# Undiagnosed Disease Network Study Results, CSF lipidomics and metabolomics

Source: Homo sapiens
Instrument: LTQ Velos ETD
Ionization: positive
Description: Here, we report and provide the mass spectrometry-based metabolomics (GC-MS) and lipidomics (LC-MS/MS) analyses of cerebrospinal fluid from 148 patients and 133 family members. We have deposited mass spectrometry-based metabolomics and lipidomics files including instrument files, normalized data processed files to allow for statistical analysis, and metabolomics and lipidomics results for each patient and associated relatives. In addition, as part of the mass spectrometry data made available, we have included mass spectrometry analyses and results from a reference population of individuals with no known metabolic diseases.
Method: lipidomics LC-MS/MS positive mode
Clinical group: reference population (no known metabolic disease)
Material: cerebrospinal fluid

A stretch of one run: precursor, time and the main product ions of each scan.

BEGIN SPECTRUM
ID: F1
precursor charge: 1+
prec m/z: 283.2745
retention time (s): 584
mz;RelativeIntensity
283.2722;100
266.2278;97
265.2234;46
211.2290;28
248.2730;20
247.2575;10
266.8706;6
123.1442;5
223.0835;5
227.1936;5
END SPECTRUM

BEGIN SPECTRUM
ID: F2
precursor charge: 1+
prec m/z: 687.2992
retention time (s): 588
mz;RelativeIntensity
631.2379;100
575.1752;77
387.1506;67
687.3011;24
331.0874;24
198.9930;19
519.1123;15
239.0478;2
END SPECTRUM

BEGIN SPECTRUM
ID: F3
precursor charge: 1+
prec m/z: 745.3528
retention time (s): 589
mz;RelativeIntensity
631.2385;100
687.3004;67
387.1518;32
575.1718;26
133.0862;10
685.6058;8
711.3657;7
187.8876;7
265.1640;6
576.2045;6
END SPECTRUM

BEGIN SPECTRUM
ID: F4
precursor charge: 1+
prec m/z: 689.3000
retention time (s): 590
mz;RelativeIntensity
633.2359;100
577.1728;76
389.1481;58
689.2999;23
333.0848;20
200.9899;16
632.2415;14
521.1102;13
576.1785;12
388.1540;10
END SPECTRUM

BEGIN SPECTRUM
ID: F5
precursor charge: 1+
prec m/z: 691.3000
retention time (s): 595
mz;RelativeIntensity
634.2385;100
578.1754;73
635.2407;53
390.1507;51
389.1475;39
579.1783;32
577.1721;23
200.9898;23
333.0845;18
691.3050;16
END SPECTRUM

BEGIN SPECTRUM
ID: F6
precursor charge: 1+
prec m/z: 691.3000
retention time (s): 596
mz;RelativeIntensity
634.4224;100
635.2651;28
633.6850;25
578.2231;4
END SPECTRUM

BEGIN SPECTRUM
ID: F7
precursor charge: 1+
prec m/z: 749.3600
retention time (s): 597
mz;RelativeIntensity
690.3236;100
689.3366;51
691.3177;20
688.5817;5
740.1506;3
731.5253;2
730.5066;2
END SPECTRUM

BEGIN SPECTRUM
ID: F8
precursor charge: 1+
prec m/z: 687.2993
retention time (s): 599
mz;RelativeIntensity
631.2378;100
575.1751;79
387.1505;66
331.0873;24
687.3010;23
198.9930;19
519.1122;14
END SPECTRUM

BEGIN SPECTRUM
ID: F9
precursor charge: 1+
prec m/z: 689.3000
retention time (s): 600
mz;RelativeIntensity
633.2361;100
577.1729;75
389.1477;57
632.2413;25
576.1785;23
689.3000;22
333.0847;20
200.9899;16
388.1542;16
521.1100;14
END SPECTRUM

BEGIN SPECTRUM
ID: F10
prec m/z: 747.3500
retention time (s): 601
mz;RelativeIntensity
689.3178;100
688.3502;37
687.2988;20
729.6265;5
730.5001;5
673.2856;4
739.1092;3
601.4414;3
663.1909;2
END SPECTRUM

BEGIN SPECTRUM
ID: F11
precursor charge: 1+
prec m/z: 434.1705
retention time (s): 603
mz;RelativeIntensity
385.0849;100
417.1049;36
237.0710;27
416.4353;8
385.6913;3
END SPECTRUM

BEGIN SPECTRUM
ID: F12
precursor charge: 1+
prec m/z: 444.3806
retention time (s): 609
mz;RelativeIntensity
427.2862;100
426.3860;36
325.3467;24
384.2955;15
324.3640;14
409.3930;12
385.2081;12
359.0876;10
363.1175;9
386.2859;8
END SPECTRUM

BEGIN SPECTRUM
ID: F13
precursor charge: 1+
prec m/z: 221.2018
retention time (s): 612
mz;RelativeIntensity
203.1120;100
193.1534;28
163.0934;22
81.0570;18
204.1228;17
179.2075;17
133.1728;13
177.2038;10
151.1788;9
192.1952;7
END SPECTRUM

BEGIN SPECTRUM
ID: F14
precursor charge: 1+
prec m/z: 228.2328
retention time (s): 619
mz;RelativeIntensity
211.1787;100
193.1892;92
175.1591;34
210.1921;23
170.1945;5
192.1679;3
151.1194;3
95.1330;3
169.1955;2
END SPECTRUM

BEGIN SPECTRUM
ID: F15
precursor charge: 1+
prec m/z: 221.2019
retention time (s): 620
mz;RelativeIntensity
203.1231;100
175.2103;23
161.1384;18
163.2059;14
113.1547;12
179.2091;11
204.1252;10
111.0863;9
165.0322;9
125.0380;7
END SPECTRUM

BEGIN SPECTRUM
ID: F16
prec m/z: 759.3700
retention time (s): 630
mz;RelativeIntensity
701.4673;100
505.2744;36
374.1681;14
699.4117;10
506.3277;10
741.5131;7
702.3325;6
700.5029;6
703.4524;6
683.6587;5
END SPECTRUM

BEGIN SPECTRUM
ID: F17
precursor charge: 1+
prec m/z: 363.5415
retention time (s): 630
mz;RelativeIntensity
90.1260;100
109.1006;97
262.3275;61
303.1246;54
278.8365;52
145.0374;51
189.7807;50
112.0823;50
324.2645;49
229.8833;49
END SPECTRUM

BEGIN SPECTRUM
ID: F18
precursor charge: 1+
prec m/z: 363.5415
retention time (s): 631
mz;RelativeIntensity
247.1291;100
303.1626;57
307.1980;49
319.2444;46
305.2169;40
195.1347;39
301.2789;36
327.2438;34
275.1417;28
149.0448;28
END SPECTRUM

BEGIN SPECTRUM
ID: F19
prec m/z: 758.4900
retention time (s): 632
mz;RelativeIntensity
505.2337;100
374.2077;76
407.2571;57
385.2750;37
699.9205;37
120.9663;27
758.4819;11
254.2513;8
109.0950;7
407.1112;7
END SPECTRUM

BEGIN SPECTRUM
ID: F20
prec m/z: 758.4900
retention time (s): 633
mz;RelativeIntensity
505.2143;100
699.9902;38
374.1985;30
701.1647;18
699.0010;14
740.7311;11
702.4067;9
741.6390;8
698.3624;8
740.0270;8
END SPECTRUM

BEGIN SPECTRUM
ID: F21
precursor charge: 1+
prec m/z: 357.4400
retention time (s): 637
mz;RelativeIntensity
339.2502;100
END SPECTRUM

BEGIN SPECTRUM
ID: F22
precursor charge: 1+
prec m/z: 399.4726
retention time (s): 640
mz;RelativeIntensity
115.0727;100
213.0553;26
199.0737;17
146.0927;12
358.4415;12
267.1205;9
311.2964;5
183.0608;4
98.9845;3
111.0450;3
END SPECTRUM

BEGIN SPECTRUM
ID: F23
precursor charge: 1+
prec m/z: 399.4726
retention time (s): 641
mz;RelativeIntensity
311.3112;100
299.2096;87
381.2571;35
199.0643;19
115.0692;18
376.4568;13
339.3072;9
269.1888;8
382.3147;7
353.4299;7
END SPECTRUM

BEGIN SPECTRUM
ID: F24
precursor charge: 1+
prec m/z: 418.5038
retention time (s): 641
mz;RelativeIntensity
376.4569;100
377.4602;23
357.4407;11
375.4507;4
117.0768;2
END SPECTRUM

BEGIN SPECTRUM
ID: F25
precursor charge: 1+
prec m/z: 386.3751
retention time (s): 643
mz;RelativeIntensity
369.2283;100
368.2616;44
255.2375;17
123.0304;11
327.2765;10
351.3226;10
340.3264;10
326.3258;9
179.1909;9
350.6606;9
END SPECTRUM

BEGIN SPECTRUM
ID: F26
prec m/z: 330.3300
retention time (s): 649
mz;RelativeIntensity
313.3534;100
311.3877;5
256.1954;2
END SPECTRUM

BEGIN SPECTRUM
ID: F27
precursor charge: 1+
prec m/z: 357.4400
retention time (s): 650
mz;RelativeIntensity
255.1218;100
339.2807;54
311.2742;40
269.1590;24
297.1911;18
340.2090;17
273.2792;17
171.0753;14
113.0426;13
265.3036;12
END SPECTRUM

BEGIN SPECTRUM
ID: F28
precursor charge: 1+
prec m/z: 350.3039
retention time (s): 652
mz;RelativeIntensity
350.2999;100
171.1092;13
218.1051;12
332.1844;2
333.2420;1
143.1382;1
309.3024;1
144.1836;1
END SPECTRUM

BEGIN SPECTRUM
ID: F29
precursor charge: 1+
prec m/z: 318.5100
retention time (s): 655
mz;RelativeIntensity
207.2578;100
END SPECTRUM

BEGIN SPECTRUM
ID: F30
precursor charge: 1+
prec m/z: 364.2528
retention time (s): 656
mz;RelativeIntensity
323.2272;100
115.0758;83
123.0813;78
124.9457;66
111.0442;61
99.0442;59
113.0592;59
94.9438;57
192.8153;55
97.0648;55
END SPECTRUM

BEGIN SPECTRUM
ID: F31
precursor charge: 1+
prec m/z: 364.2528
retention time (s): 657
mz;RelativeIntensity
323.2332;100
347.2663;55
346.2629;41
345.3403;13
304.2062;11
329.0856;11
99.0733;10
341.2584;9
305.1557;9
251.1175;9
END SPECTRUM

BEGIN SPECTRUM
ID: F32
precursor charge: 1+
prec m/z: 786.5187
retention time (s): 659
mz;RelativeIntensity
769.6019;100
701.2482;66
768.4732;64
728.5621;59
726.1307;48
727.0118;33
742.5923;28
709.8355;27
627.7189;25
533.3195;20
END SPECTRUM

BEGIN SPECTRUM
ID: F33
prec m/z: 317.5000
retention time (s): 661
mz;RelativeIntensity
127.1611;100
299.3697;51
220.1664;41
171.1695;19
112.1493;16
271.2205;15
101.0637;14
END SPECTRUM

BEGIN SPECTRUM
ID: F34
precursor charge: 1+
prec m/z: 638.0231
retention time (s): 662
mz;RelativeIntensity
581.2484;100
582.3080;79
629.2759;64
620.4990;19
619.4962;12
630.1216;11
577.4697;9
578.3922;8
553.1537;7
621.3286;5
END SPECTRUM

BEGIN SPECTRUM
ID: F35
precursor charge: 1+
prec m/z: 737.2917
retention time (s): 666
mz;RelativeIntensity
437.1491;100
681.2395;51
437.7910;3
END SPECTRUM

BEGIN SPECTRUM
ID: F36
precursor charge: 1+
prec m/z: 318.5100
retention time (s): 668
mz;RelativeIntensity
301.1348;100
115.0149;98
287.7759;79
99.1301;70
300.1948;56
236.2953;55
END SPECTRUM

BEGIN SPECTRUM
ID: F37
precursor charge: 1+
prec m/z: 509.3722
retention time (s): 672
mz;RelativeIntensity
491.3874;100
463.3176;71
449.3229;56
451.2117;39
464.5571;36
473.1763;36
421.2667;27
397.2438;26
261.1992;25
405.4375;23
END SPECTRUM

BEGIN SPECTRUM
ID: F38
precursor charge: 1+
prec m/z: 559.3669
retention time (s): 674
mz;RelativeIntensity
541.3911;100
474.3882;54
503.1935;19
542.4825;16
540.5306;16
371.3117;16
499.2765;15
523.4370;15
427.4852;15
501.3331;14
END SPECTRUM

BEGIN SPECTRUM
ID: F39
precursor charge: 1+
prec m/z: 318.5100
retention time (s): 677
mz;RelativeIntensity
301.1479;100
157.0399;77
110.1487;54
99.0166;46
243.1785;39
284.3409;29
268.3001;27
236.8347;26
274.2827;24
134.1349;23
END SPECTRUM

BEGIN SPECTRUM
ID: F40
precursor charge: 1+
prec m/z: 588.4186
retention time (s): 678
mz;RelativeIntensity
571.5442;100
570.4730;83
501.3407;78
553.3234;39
569.5654;31
528.3684;28
335.0442;27
269.2060;26
529.3119;25
503.1872;18
END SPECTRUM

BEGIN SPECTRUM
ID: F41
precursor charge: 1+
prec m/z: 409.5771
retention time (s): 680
mz;RelativeIntensity
109.1137;100
376.7915;44
391.4128;13
108.1083;5
378.2592;5
END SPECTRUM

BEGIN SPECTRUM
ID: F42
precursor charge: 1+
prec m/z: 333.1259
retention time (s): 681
mz;RelativeIntensity
277.0634;100
333.1261;85
END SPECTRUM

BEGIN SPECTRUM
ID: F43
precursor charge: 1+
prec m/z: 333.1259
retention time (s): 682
mz;RelativeIntensity
277.0774;100
315.1413;18
316.0760;7
273.1656;4
275.1169;3
END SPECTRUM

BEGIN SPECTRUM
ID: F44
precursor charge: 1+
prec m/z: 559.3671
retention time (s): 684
mz;RelativeIntensity
503.2156;100
541.3388;28
542.4592;7
499.3152;6
501.0843;4
504.0833;4
371.3456;3
429.2303;3
523.6089;3
427.3402;3
END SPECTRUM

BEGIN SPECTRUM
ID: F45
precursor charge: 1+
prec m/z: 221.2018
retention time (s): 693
mz;RelativeIntensity
203.2150;100
161.1888;23
204.2083;20
179.1050;15
163.1747;14
162.0893;6
165.1552;5
164.1844;5
136.1810;5
113.1092;4
END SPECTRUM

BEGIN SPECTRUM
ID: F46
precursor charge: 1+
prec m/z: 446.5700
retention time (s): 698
mz;RelativeIntensity
147.1339;100
128.1099;10
104.1104;8
END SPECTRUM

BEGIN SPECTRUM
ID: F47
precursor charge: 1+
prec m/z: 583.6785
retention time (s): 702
mz;RelativeIntensity
525.4911;100
523.3220;97
565.4599;81
547.2399;56
524.6081;48
566.5110;46
219.1735;25
455.2607;21
495.3461;20
395.3602;20
END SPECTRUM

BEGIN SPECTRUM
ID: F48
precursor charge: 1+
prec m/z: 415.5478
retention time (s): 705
mz;RelativeIntensity
115.0210;100
END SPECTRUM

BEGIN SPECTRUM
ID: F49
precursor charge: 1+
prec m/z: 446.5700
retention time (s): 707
mz;RelativeIntensity
147.0717;100
429.2304;17
128.1175;10
428.4199;10
104.1407;8
411.3355;5
386.2592;4
146.1548;3
430.1861;3
148.1804;3
END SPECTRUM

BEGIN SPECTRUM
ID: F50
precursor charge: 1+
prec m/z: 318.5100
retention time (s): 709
mz;RelativeIntensity
111.1362;100
301.2291;96
156.9947;71
300.1993;63
169.2055;44
159.1070;35
255.3209;25
96.1239;17
99.0856;17
286.2486;15
END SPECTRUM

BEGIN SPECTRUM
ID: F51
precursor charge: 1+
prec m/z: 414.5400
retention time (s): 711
mz;RelativeIntensity
115.0799;100
114.0744;4
END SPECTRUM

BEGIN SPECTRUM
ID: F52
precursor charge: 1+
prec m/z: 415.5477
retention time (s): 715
mz;RelativeIntensity
115.0739;100
116.0102;9
END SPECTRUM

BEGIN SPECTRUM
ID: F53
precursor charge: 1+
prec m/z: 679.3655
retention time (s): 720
mz;RelativeIntensity
662.4991;100
661.4207;67
621.4004;20
619.2264;16
635.1262;14
529.2665;12
643.4188;10
594.4111;9
559.3427;9
605.3907;9
END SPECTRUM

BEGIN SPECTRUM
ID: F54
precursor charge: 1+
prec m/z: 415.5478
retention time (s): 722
mz;RelativeIntensity
115.0847;100
397.1992;2
END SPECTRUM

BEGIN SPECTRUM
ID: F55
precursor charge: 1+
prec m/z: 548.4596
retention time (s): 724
mz;RelativeIntensity
531.2488;100
530.4074;68
463.1587;30
490.3354;28
489.2687;28
488.3058;27
504.9903;25
513.3354;21
471.2083;13
495.2621;13
END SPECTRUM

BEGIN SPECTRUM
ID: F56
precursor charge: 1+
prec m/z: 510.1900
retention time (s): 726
mz;RelativeIntensity
461.1729;100
239.0785;11
237.0939;11
460.3498;5
238.0748;5
454.2366;3
END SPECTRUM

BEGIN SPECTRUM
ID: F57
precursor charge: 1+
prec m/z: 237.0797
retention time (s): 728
mz;RelativeIntensity
237.0830;100
219.2034;60
177.1645;13
179.1977;12
201.2014;10
191.1833;8
209.1901;7
138.1529;7
220.1717;6
195.1682;5
END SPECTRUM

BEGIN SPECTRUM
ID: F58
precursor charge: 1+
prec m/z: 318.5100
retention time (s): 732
mz;RelativeIntensity
301.2226;100
157.1304;49
300.2265;29
99.1289;23
169.2094;18
243.1119;15
203.1470;10
274.2500;9
254.8033;8
155.1918;7
END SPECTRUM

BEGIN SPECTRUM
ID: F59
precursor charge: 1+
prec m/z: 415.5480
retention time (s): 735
mz;RelativeIntensity
115.0751;100
397.2895;7
357.1966;2
END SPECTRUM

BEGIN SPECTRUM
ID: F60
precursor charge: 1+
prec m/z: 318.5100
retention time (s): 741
mz;RelativeIntensity
301.0273;100
157.1740;30
97.1150;17
127.1428;15
99.1242;15
169.1915;11
143.1146;10
283.2522;10
243.1431;8
259.1152;7
END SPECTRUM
